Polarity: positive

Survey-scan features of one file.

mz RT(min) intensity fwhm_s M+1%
201.123 2.16 4.1e3 2 -
450.261 2.16 2.7e3 2 40
347.847 2.16 2.1e3 1 -
236.073 2.17 4.8e3 9 -
431.532 2.17 7.9e3 2 67
279.092 2.17 5.7e3 12 -
635.805 2.17 2.9e3 2 69
218.974 2.17 2.7e3 3 -
326.170 2.17 2.2e3 2 -
506.659 2.18 4.9e3 2 -
506.261 2.18 4.6e3 2 -
632.825 2.18 4.3e3 2 44
506.461 2.18 6.2e3 2 -
271.913 2.18 3.4e3 2 -
632.572 2.18 3.1e3 2 112
186.037 2.18 2.7e3 4 -
506.863 2.18 2.7e3 2 -
422.217 2.18 2.7e3 3 44
612.822 2.19 3.5e3 3 65
408.884 2.19 1.2e4 2 63
257.979 2.19 1.1e4 4 -
282.907 2.19 3.3e3 7 -
368.205 2.19 2.5e3 2 -
421.531 2.19 2.5e3 2 -
207.110 2.20 7.5e3 2 -
345.195 2.20 2.3e3 2 40
275.984 2.20 2.2e3 4 -
201.042 2.20 3.4e3 1 -
403.551 2.22 7.8e3 2 63
118.122 2.22 6.7e3 23 8
297.169 2.22 7.3e3 2 41
282.903 2.22 3.1e3 5 -
254.135 2.23 2.4e3 2 -
604.820 2.23 2.3e3 3 -
384.183 2.23 3.5e3 2 38
302.926 2.23 2.4e3 106 -
228.100 2.23 2.2e3 2 -
243.181 2.24 2.9e3 2 -
154.004 2.24 2.2e3 20 -
621.760 2.25 6.7e3 2 66
485.359 2.25 6.3e3 3 29
588.786 2.25 5.3e3 2 60
236.992 2.25 3.1e3 4 -
420.257 2.25 2.3e3 2 -
610.767 2.26 2.3e3 2 70
275.987 2.26 2.2e3 3 -
391.227 2.26 8.1e3 2 55
378.733 2.26 2.1e3 3 36
139.018 2.27 1.3e4 144 -
270.195 2.27 3.2e3 2 -
231.910 2.27 4.2e3 2 -
318.173 2.27 3.4e3 2 51
213.115 2.27 2.4e3 3 -
295.523 2.27 2.2e3 2 -
476.758 2.28 5.3e3 2 59
241.995 2.28 2.5e3 2 -
239.969 2.28 7.8e3 3 -
265.026 2.28 6.4e3 3 -
318.177 2.28 3.6e3 3 48
203.053 2.29 1.4e4 1 -
340.684 2.29 2.8e3 3 44
543.954 2.29 2.3e3 2 -
239.149 2.30 1.0e4 2 -
201.109 2.30 4.7e3 2 -
156.041 2.30 4.0e3 108 -
236.992 2.30 3.0e3 5 -
277.117 2.30 1.3e4 2 -
145.075 2.30 1.1e4 2 -
360.019 2.30 3.7e3 5 -
282.907 2.30 3.2e3 7 -
544.058 2.30 2.5e3 2 -
136.062 2.31 1.0e4 5 7
239.966 2.31 7.8e3 10 -
230.138 2.31 4.1e3 6 -
353.218 2.31 3.5e3 4 -
169.976 2.31 2.1e3 38 -
375.186 2.31 5.3e3 2 18
230.141 2.31 4.4e3 6 -
320.080 2.31 3.6e3 6 -
216.083 2.31 2.2e3 3 -
402.888 2.31 2.2e3 3 70
257.979 2.32 1.0e4 7 -
203.034 2.32 7.3e3 35 -
393.970 2.32 4.3e3 2 47
524.958 2.32 4.1e3 2 77
129.980 2.32 2.8e3 3 -
443.760 2.32 2.4e3 2 -
453.582 2.32 2.4e3 2 79
394.221 2.32 4.2e3 2 -
346.222 2.33 1.1e4 2 19
447.987 2.33 3.8e3 2 50
448.238 2.33 3.1e3 3 -
401.248 2.33 2.8e3 4 62
596.981 2.33 2.4e3 2 107
229.155 2.33 6.1e3 3 -
302.078 2.34 4.2e3 3 -
160.076 2.34 2.6e3 2 -
341.015 2.34 2.2e3 2 -
498.467 2.34 2.2e3 3 -
170.060 2.34 1.7e4 2 -
622.326 2.34 1.4e4 2 38
289.049 2.34 1.4e4 2 16
159.092 2.34 1.1e4 2 -
622.075 2.34 9.7e3 3 98
117.057 2.34 9.1e3 2 -
132.080 2.34 8.8e3 2 -
178.133 2.34 8.2e3 2 11
115.053 2.34 7.8e3 2 -
130.064 2.34 6.6e3 2 -
373.001 2.34 6.6e3 2 -
498.064 2.34 6.2e3 2 -
306.038 2.34 6.2e3 2 -
142.064 2.34 5.6e3 2 -
497.862 2.34 4.6e3 3 -
498.263 2.34 4.1e3 3 -
284.071 2.34 3.9e3 2 -
443.244 2.34 3.3e3 3 -
631.813 2.34 3.3e3 3 -
631.562 2.34 2.8e3 3 77
193.520 2.34 2.3e3 2 -
829.098 2.34 2.3e3 2 136
447.136 2.34 2.2e3 1 -
590.989 2.34 2.1e3 2 -
391.009 2.34 2.1e3 2 -
227.078 2.35 6.9e3 2 -
442.995 2.35 2.8e3 3 -
548.777 2.35 2.8e3 2 60
590.316 2.35 1.1e4 3 -
654.339 2.35 2.9e3 3 43
366.519 2.35 2.5e3 2 47
590.060 2.36 7.5e3 3 85
472.452 2.36 4.0e3 2 -
472.654 2.36 3.1e3 2 -
258.130 2.36 3.1e3 26 -
590.813 2.36 2.9e3 3 -
717.849 2.36 2.4e3 2 50
599.799 2.36 2.3e3 3 68
654.090 2.36 2.1e3 2 -
708.359 2.37 8.7e3 2 48
566.889 2.37 6.3e3 3 -
708.106 2.37 6.2e3 2 116
567.089 2.37 4.8e3 3 -
566.689 2.37 4.2e3 3 -
368.125 2.37 3.0e3 2 -
567.288 2.37 2.9e3 3 -
472.253 2.37 2.9e3 3 -
324.137 2.37 2.5e3 2 -
640.084 2.37 2.5e3 2 -
574.479 2.37 2.5e3 2 -
574.682 2.37 2.2e3 2 -
405.602 2.37 4.2e3 2 54
378.640 2.37 3.0e3 3 50
486.667 2.37 2.4e3 2 51
367.655 2.38 2.9e3 2 -
461.253 2.38 2.8e3 2 -
302.194 2.38 2.5e3 4 -
173.929 2.38 2.5e3 33 -
387.628 2.38 2.4e3 2 -
297.166 2.38 2.1e3 3 -
475.252 2.38 1.1e4 2 57
279.045 2.38 1.1e4 2 -
441.331 2.38 9.3e3 2 -
221.169 2.38 6.6e3 2 29
484.740 2.38 3.4e3 3 -
645.980 2.38 2.8e3 2 86
476.005 2.38 2.8e3 2 -
475.505 2.39 1.1e4 3 -
633.332 2.39 9.9e3 2 100
658.836 2.39 4.1e3 4 59
360.852 2.39 3.3e3 2 52
484.990 2.39 3.2e3 3 -
114.091 2.39 3.0e3 3 -
130.017 2.39 2.7e3 1 -
301.075 2.39 2.4e3 19 -
281.113 2.39 1.2e4 2 -
532.775 2.39 3.8e3 2 35
534.288 2.39 3.7e3 2 82
532.529 2.39 3.6e3 2 61
218.974 2.40 2.7e3 10 -
509.608 2.40 2.4e3 2 82
590.649 2.40 5.5e3 2 83
443.237 2.40 4.9e3 3 45
443.489 2.40 4.8e3 3 28
236.073 2.40 4.5e3 12 -
459.241 2.40 4.0e3 2 44
448.248 2.40 3.8e3 2 53
456.235 2.40 2.8e3 2 47
594.808 2.40 2.4e3 6 68
89.507 2.40 2.3e3 121 -
145.001 2.41 3.4e3 54 -
565.041 2.41 2.6e3 2 34
507.516 2.41 2.3e3 3 53
590.304 2.41 4.8e3 2 -
276.181 2.41 3.5e3 2 -
564.792 2.41 2.5e3 2 79
676.346 2.41 2.5e3 2 -
261.143 2.42 1.3e4 2 -
257.975 2.42 1.0e4 4 -
70.012 2.42 5.5e3 125 -
390.185 2.42 3.0e3 2 -
384.771 2.42 2.2e3 2 57
718.306 2.43 8.3e3 2 32
378.630 2.43 7.3e3 2 32
442.558 2.43 5.9e3 2 74
547.621 2.43 3.2e3 3 -
558.288 2.43 3.1e3 4 39
558.037 2.43 2.6e3 3 85
676.584 2.43 2.4e3 2 -
283.175 2.44 1.4e4 2 13
534.065 2.44 3.1e3 2 -
300.202 2.44 2.5e3 2 -
321.132 2.44 2.4e3 2 -
488.562 2.44 2.4e3 2 73
475.916 2.44 1.1e4 2 69
686.317 2.44 1.0e4 2 -
362.637 2.44 5.7e3 2 40
533.864 2.44 4.3e3 2 -
667.081 2.44 3.8e3 3 42
666.828 2.44 2.8e3 2 114
713.371 2.44 2.8e3 2 73
239.969 2.45 8.3e3 3 -
324.136 2.45 6.3e3 2 -
368.125 2.45 6.0e3 2 24
155.154 2.45 5.4e3 2 -
124.041 2.45 2.2e3 47 -
504.935 2.45 2.2e3 3 -
316.211 2.46 7.8e3 2 21
687.319 2.46 5.2e3 3 43
218.977 2.46 2.7e3 4 -
418.198 2.46 5.1e3 2 46
458.549 2.46 4.5e3 2 -
201.110 2.46 2.6e3 2 -
241.995 2.47 2.7e3 9 -
470.721 2.48 3.7e3 2 -
547.950 2.48 3.1e3 3 92
437.728 2.48 2.7e3 2 45
195.957 2.48 2.1e3 3 -
130.017 2.48 2.7e3 3 -
301.118 2.49 1.6e4 3 12
590.141 2.49 9.2e3 2 23
295.574 2.49 7.3e3 2 35
279.092 2.49 5.8e3 9 -
424.897 2.49 5.6e3 2 65
314.549 2.49 3.4e3 2 -
256.954 2.49 2.6e3 22 -
505.266 2.49 2.1e3 4 76
384.771 2.50 1.1e4 2 49
174.021 2.50 6.5e3 2 -
477.561 2.50 3.9e3 2 65
218.974 2.50 2.6e3 3 -
768.535 2.50 2.5e3 2 46
760.881 2.50 5.3e3 3 78
779.856 2.50 2.9e3 3 74
520.239 2.51 5.3e3 3 86
236.070 2.51 3.6e3 6 -
186.035 2.51 3.1e3 235 -
146.029 2.51 2.4e3 60 -
222.147 2.51 2.4e3 2 -
188.918 2.52 7.8e3 1 -
100.112 2.52 5.9e3 1 -
120.080 2.52 4.6e3 2 -
229.145 2.52 3.7e3 2 -
77.037 2.52 2.9e3 2 -
275.984 2.52 2.3e3 6 -
249.918 2.52 2.2e3 17 -
149.953 2.52 2.1e3 2 -
269.126 2.52 1.4e4 2 -
257.979 2.52 1.0e4 2 -
239.966 2.52 9.2e3 12 -
188.069 2.52 3.9e3 2 -
285.100 2.52 3.9e3 2 -
271.916 2.52 3.3e3 2 -
308.954 2.52 2.2e3 23 -
245.917 2.52 2.1e3 3 -
585.373 2.53 7.6e3 2 34
391.724 2.53 2.9e3 2 52
293.191 2.53 2.6e3 2 -
362.758 2.53 2.1e3 2 -
392.674 2.53 6.8e3 2 45
218.151 2.53 6.2e3 83 -
517.906 2.53 2.4e3 2 103
765.369 2.54 1.2e4 2 73
523.234 2.54 1.1e4 2 77
392.928 2.54 6.4e3 2 -
295.128 2.54 5.1e3 2 -
176.554 2.54 3.4e3 270 -
535.883 2.54 3.0e3 2 69
784.844 2.54 2.4e3 2 -
195.086 2.54 5.6e3 2 -
784.354 2.54 4.0e3 3 98
396.873 2.54 3.6e3 2 73
282.907 2.54 3.4e3 10 -
560.252 2.55 2.8e3 2 73
245.914 2.55 2.4e3 8 -
169.046 2.56 7.0e3 95 -
588.776 2.56 6.9e3 2 44
588.525 2.56 5.2e3 2 89
820.900 2.56 2.7e3 2 88
598.265 2.56 2.2e3 2 -
365.155 2.56 4.9e3 2 24
130.158 2.56 3.3e3 8 -
147.090 2.57 4.6e3 3 -
279.133 2.57 7.2e3 1 -
653.321 2.57 3.8e3 2 32
585.298 2.57 2.4e3 2 -
547.759 2.58 2.6e3 2 60
388.607 2.58 6.7e3 2 41
526.292 2.59 3.8e3 2 -
526.044 2.59 3.5e3 2 69
358.199 2.59 2.9e3 2 -
472.288 2.59 2.9e3 3 58
246.170 2.60 5.2e3 2 -
719.072 2.60 4.0e3 2 -
629.317 2.60 3.5e3 2 -
719.218 2.60 3.1e3 2 -
838.912 2.60 2.8e3 2 -
718.786 2.60 2.8e3 3 -
471.595 2.60 2.4e3 2 94
629.441 2.60 2.3e3 2 -
629.065 2.60 2.3e3 3 -
718.928 2.60 4.1e3 2 -
838.743 2.60 3.0e3 3 -
629.190 2.60 2.6e3 3 -
494.273 2.60 2.1e3 3 -
660.774 2.61 1.8e4 2 -
770.735 2.61 1.6e4 2 -
660.920 2.61 1.5e4 2 -
770.567 2.61 1.1e4 2 121
661.060 2.61 1.0e4 2 -
679.067 2.61 8.9e3 2 -
578.430 2.61 8.5e3 2 -
792.077 2.61 8.2e3 3 -
678.926 2.61 6.8e3 2 -
924.876 2.61 6.7e3 2 -
679.354 2.61 6.6e3 2 -
578.177 2.61 6.6e3 2 40
924.679 2.61 6.6e3 2 -
661.205 2.61 6.6e3 2 -
770.402 2.61 5.3e3 2 57
660.488 2.61 4.9e3 2 28
925.081 2.61 4.2e3 2 -
621.067 2.61 4.2e3 2 -
452.729 2.61 4.1e3 4 54
529.026 2.61 4.0e3 2 -
661.347 2.61 3.9e3 2 -
298.039 2.61 3.5e3 3 -
528.779 2.61 3.5e3 3 78
950.292 2.61 3.4e3 2 -
950.486 2.61 3.1e3 2 -
715.214 2.61 3.1e3 2 -
838.421 2.61 3.0e3 3 113
594.562 2.61 2.9e3 3 -
394.854 2.61 2.9e3 4 -
578.053 2.61 2.8e3 2 -
777.059 2.61 2.7e3 3 73
694.928 2.61 2.7e3 2 -
925.279 2.61 2.6e3 2 -
695.076 2.61 2.6e3 2 -
950.089 2.61 2.4e3 2 -
578.804 2.61 2.3e3 3 -
932.468 2.61 2.3e3 2 -
791.745 2.61 2.3e3 3 79
621.319 2.61 1.7e4 2 -
621.447 2.61 1.6e4 2 -
993.504 2.61 1.5e4 2 -
621.571 2.61 1.4e4 2 -
709.652 2.61 1.3e4 3 42
993.708 2.61 1.3e4 3 -
827.756 2.61 1.2e4 2 76
621.195 2.61 1.2e4 3 74
660.629 2.61 1.1e4 2 -
710.509 2.61 1.1e4 3 -
993.905 2.61 1.0e4 2 -
993.305 2.61 1.0e4 3 34
771.068 2.61 1.0e4 2 -
679.211 2.61 8.3e3 2 -
578.303 2.61 8.3e3 2 -
834.413 2.61 7.6e3 2 80
994.108 2.61 6.3e3 2 -
834.247 2.61 5.8e3 3 128
791.910 2.61 5.6e3 2 137
792.412 2.61 5.3e3 2 -
578.554 2.61 5.1e3 2 -
924.476 2.61 4.6e3 2 -
621.074 2.61 4.3e3 3 -
621.821 2.61 4.2e3 3 -
993.106 2.61 3.9e3 3 -
670.923 2.61 3.9e3 2 -
679.496 2.61 3.9e3 2 -
715.357 2.61 3.8e3 2 -
782.575 2.61 3.7e3 2 49
671.066 2.61 3.4e3 2 -
715.499 2.61 3.4e3 3 -
642.481 2.61 3.3e3 3 -
749.225 2.61 3.1e3 3 92
715.642 2.61 3.0e3 3 -
594.187 2.61 2.8e3 3 62
678.784 2.61 2.8e3 2 -
587.184 2.61 2.7e3 2 -
671.209 2.61 2.7e3 2 -
